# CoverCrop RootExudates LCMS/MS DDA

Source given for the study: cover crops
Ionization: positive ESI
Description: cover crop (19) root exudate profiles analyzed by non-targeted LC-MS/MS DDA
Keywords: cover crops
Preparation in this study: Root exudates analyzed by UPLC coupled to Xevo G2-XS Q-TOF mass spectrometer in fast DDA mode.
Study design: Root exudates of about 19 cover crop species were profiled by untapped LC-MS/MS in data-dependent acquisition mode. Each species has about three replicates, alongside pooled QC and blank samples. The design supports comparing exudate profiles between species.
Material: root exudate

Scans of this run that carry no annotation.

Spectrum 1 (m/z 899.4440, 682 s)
899.444 100
891.406 1
882.731 2
879.827 2
864.566 2
862.838 1
859.232 3
855.055 2
838.190 1
805.311 2
790.371 2
789.410 1
772.953 1
729.282 1
642.497 2
625.158 1
523.193 2
501.255 1
257.136 1
246.117 2
135.088 3
99.041 1

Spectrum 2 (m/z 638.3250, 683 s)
638.325 57
629.422 12
601.339 13
596.322 14
596.300 17
595.301 79
594.286 14
552.344 12
550.436 17
499.357 18
497.324 100
483.261 12
475.338 59
461.283 14
431.276 12
341.236 13
213.110 13
165.010 17
164.009 83
157.099 13
157.053 17
120.964 19

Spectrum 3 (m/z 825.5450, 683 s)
825.557 100
822.243 4
817.328 2
808.310 2
791.241 3
786.228 2
709.523 2
693.516 2
690.306 2
685.612 2
655.073 2
653.386 2
651.865 2
649.824 2
566.143 2
499.419 2
488.057 2
447.786 2
435.366 2
432.369 2
133.088 2
90.053 2

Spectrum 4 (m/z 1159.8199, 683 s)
1151.250 100
1139.412 54
1131.076 56
1128.401 48
1127.876 50
1097.380 40
1059.467 36
1057.951 42
1052.454 92
1041.010 38
1006.433 38
998.679 62
992.020 66
920.609 40
914.817 46
819.780 88
801.763 48
591.432 42
313.267 40
241.965 36
177.092 64
89.059 50

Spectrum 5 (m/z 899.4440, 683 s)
899.449 100
888.784 2
883.542 3
858.981 5
854.225 2
833.207 2
820.595 2
755.912 2
754.295 2
753.158 2
724.473 3
702.341 2
670.766 2
648.283 3
646.739 4
643.455 2
591.591 2
579.412 2
440.213 2
232.134 2
191.089 2
90.059 2

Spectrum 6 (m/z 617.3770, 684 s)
597.679 38
585.540 19
577.368 24
569.368 18
549.156 21
477.362 25
476.349 100
476.327 35
475.333 26
427.284 21
406.450 17
389.253 22
388.111 20
388.083 19
164.072 22
155.020 32
131.058 17
121.100 21
115.080 39
101.104 25
101.056 23

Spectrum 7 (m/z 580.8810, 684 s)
579.370 52
548.369 44
547.859 68
547.359 100
541.376 55
523.332 40
509.295 40
481.302 41
447.296 41
331.161 35
314.347 65
313.257 65
307.108 73
191.130 69
189.108 51
172.110 53
157.122 59
89.061 73

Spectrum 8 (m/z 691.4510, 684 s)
691.460 100
674.499 1
658.428 4
657.450 3
648.339 2
566.929 1
563.443 3
551.511 4
468.273 2
434.288 2
419.062 2
400.199 2
288.161 2
262.920 1
256.214 1
180.097 2
156.042 1
133.078 2
129.051 2
127.097 2
117.093 2
115.136 3

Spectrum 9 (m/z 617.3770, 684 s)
617.383 100
609.413 2
600.396 2
599.446 3
575.196 3
541.286 2
517.300 2
505.335 2
476.362 8
476.338 6
465.344 3
389.248 5
329.196 2
317.972 3
240.249 3
191.133 2
173.114 3
157.104 2
101.060 7
89.063 2

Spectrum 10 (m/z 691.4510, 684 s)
661.394 17
658.934 19
658.447 52
657.297 18
653.281 17
647.318 21
643.401 26
633.471 23
577.552 18
573.358 17
551.498 47
538.432 18
531.758 23
460.366 21
452.179 23
412.705 23
228.180 40
211.137 35
188.112 100
186.126 17
178.113 17
133.088 19

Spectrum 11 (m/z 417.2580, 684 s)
185.082 17
157.022 11
157.013 27
139.003 74
129.019 100
111.008 20

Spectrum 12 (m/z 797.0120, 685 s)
797.012 100
767.605 2
766.904 3
711.916 4
655.411 1
636.906 1
619.263 1
598.868 2
597.856 1
578.926 1
578.882 3
502.610 3
441.377 2
424.064 2
397.234 1
397.179 1
362.178 1
227.051 1
219.156 1
216.953 1
172.089 2
133.082 1
